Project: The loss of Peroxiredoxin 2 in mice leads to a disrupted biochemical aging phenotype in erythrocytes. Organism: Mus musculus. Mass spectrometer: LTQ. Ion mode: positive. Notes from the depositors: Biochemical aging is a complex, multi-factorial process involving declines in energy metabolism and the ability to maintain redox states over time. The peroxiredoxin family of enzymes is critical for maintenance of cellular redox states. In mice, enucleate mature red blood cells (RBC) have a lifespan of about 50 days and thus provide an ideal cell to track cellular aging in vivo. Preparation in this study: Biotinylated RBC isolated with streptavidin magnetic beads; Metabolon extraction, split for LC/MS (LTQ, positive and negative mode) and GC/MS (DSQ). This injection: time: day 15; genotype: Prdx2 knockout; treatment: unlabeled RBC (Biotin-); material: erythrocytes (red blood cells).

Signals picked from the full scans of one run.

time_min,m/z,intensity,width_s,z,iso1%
5.66,348.2,2.4e4,6,-,-
5.66,257.2,2.3e4,4,-,-
5.66,306.1,2.2e4,3,-,-
5.66,295.4,2.2e4,3,-,-
5.66,349.2,2.2e4,2,-,-
5.66,586.2,2.2e4,4,-,-
5.66,335.4,2.2e4,4,-,-
5.66,568.4,2.2e4,3,-,-
5.66,194.3,2.1e4,5,-,-
5.66,287.3,2.0e4,6,-,-
5.66,187.1,2.0e4,6,-,-
5.66,423.3,2.0e4,4,-,-
5.66,530.3,1.9e4,2,-,-
5.66,347.3,1.9e4,5,-,-
5.66,422.3,1.9e4,7,-,-
5.66,302.1,1.9e4,6,-,-
5.66,388.2,1.8e4,3,-,-
5.66,211.2,1.8e4,6,-,-
5.66,589.7,1.7e4,2,-,-
5.66,289.3,1.7e4,5,-,-
5.66,821.5,1.6e4,8,-,-
5.66,935.7,1.5e4,2,-,-
5.66,556.3,1.5e4,4,-,-
5.66,673.6,1.5e4,5,-,-
5.66,276.2,1.4e4,4,-,-
5.66,532.4,1.4e4,6,-,-
5.66,845.5,1.4e4,8,-,-
5.66,416.3,1.3e4,5,-,-
5.66,696.3,1.3e4,5,-,-
5.66,687.7,1.2e4,3,-,-
5.66,700.4,1.2e4,7,-,-
5.66,625.3,1.2e4,2,-,-
5.66,711.7,1.2e4,4,-,-
5.66,319.1,1.1e4,5,-,-
5.66,626.4,1.0e4,2,-,-
5.66,291.2,1.0e4,9,-,-
5.66,894.4,9.6e3,9,-,-
5.66,727.6,6.2e4,4,1,68
5.66,329.3,5.4e4,3,-,-
5.66,313.2,4.9e4,2,-,-
